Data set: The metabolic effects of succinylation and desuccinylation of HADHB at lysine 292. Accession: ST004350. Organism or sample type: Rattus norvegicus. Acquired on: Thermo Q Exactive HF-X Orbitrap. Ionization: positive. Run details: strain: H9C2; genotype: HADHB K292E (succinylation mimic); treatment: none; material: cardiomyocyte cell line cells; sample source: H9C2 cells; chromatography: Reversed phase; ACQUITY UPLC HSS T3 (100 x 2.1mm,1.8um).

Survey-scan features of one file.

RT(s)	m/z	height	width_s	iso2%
185	542.2868	3.8e6	6	-
185	421.7517	3.4e6	6	-
185	376.5514	2.5e6	5	-
185	354.7004	2.4e6	6	-
185	572.2936	2.1e6	5	-
185	620.8255	2.1e6	5	-
185	285.6678	2.1e6	5	-
185	171.1001	1.8e6	11	-
185	438.4425	1.5e6	6	-
185	456.2373	1.2e6	5	-
185	434.6322	1.2e6	6	-
185	341.5327	1.0e6	5	-
185	389.1258	9.6e5	5	-
185	185.1298	9.4e5	6	-
185	102.0918	4.3e6	326	-
185	542.0366	3.8e6	5	-
185	434.4299	3.5e6	7	-
185	722.3725	1.6e6	8	-
185	438.8421	1.2e6	5	-
185	98.0607	8.8e5	40	-
186	219.1135	6.6e6	6	-
186	637.8308	2.2e6	5	-
186	614.2910	2.1e6	7	-
186	466.9356	1.4e6	4	-
186	508.0043	1.2e6	37	-
186	274.0918	1.2e6	8	-
186	397.8923	9.2e5	4	-
187	409.5703	1.1e7	5	-
187	202.0864	4.5e6	5	-
187	215.1263	4.0e6	11	-
187	827.9296	2.2e6	8	-
187	424.7488	2.1e6	9	-
187	428.9881	1.4e6	5	-
187	126.0333	1.2e6	32	-
187	358.2200	1.2e6	4	-
187	795.6587	1.2e6	3	-
187	445.7566	1.0e6	6	-
187	429.2372	1.0e6	7	-
187	160.0757	9.4e5	3	-
188	402.7400	2.3e6	5	-
188	481.7692	1.7e6	6	-
188	565.6632	1.1e6	7	-
188	307.1433	1.1e6	7	-
188	623.8420	1.0e6	3	-
188	502.5118	6.3e6	5	-
188	265.1765	6.1e6	40	-
188	402.9914	2.0e6	5	-
188	654.4555	1.3e6	5	-
188	431.7483	1.2e6	4	-
188	795.9128	1.0e6	4	-
188	553.7859	1.0e6	3	-
189	438.7179	9.4e6	6	-
189	502.2638	6.0e6	5	-
189	424.4979	2.6e6	5	-
189	366.4401	2.3e6	4	-
189	239.1254	1.7e6	7	-
189	503.0140	1.6e6	4	-
189	293.5532	1.5e6	5	-
189	431.4981	1.5e6	5	-
189	193.1436	1.3e6	11	-
189	181.1223	1.1e6	19	-
189	83.0634	1.1e6	8	-
189	267.1813	9.7e5	7	-
190	453.2080	5.0e6	6	-
190	409.2556	3.0e6	6	-
190	561.9616	2.8e6	5	-
190	366.6888	1.9e6	8	-
190	370.6775	1.8e6	5	-
190	613.3794	1.4e6	5	-
190	229.1046	1.3e6	8	-
190	632.3145	1.2e6	8	-
190	289.1628	1.1e6	7	-
190	733.0252	1.0e6	3	-
190	569.2911	9.9e5	5	-
190	488.2800	9.1e5	5	-
191	689.3571	1.2e6	6	-
191	369.9442	1.0e6	9	-
191	392.2358	8.9e5	5	-
192	379.8641	5.1e6	5	-
192	506.7842	1.7e6	7	-
192	568.2790	1.5e6	3	-
192	486.4601	1.1e6	5	-
192	538.2343	1.1e6	4	-
192	526.5989	1.0e6	4	-
192	289.8305	1.0e6	6	-
192	602.8358	3.9e6	5	-
192	508.9588	3.9e6	5	-
192	265.5106	3.1e6	36	-
192	144.9824	2.1e6	249	-
192	390.5634	1.7e6	5	-
192	434.9994	1.7e6	4	-
192	608.0714	1.7e6	5	-
192	608.3222	1.6e6	8	-
192	435.2520	1.5e6	5	-
192	351.4546	1.5e6	4	-
192	356.5215	1.3e6	5	-
192	620.9331	1.2e6	4	-
192	425.1840	1.1e6	4	-
192	370.1939	9.9e5	8	-
192	325.6788	9.5e5	4	-
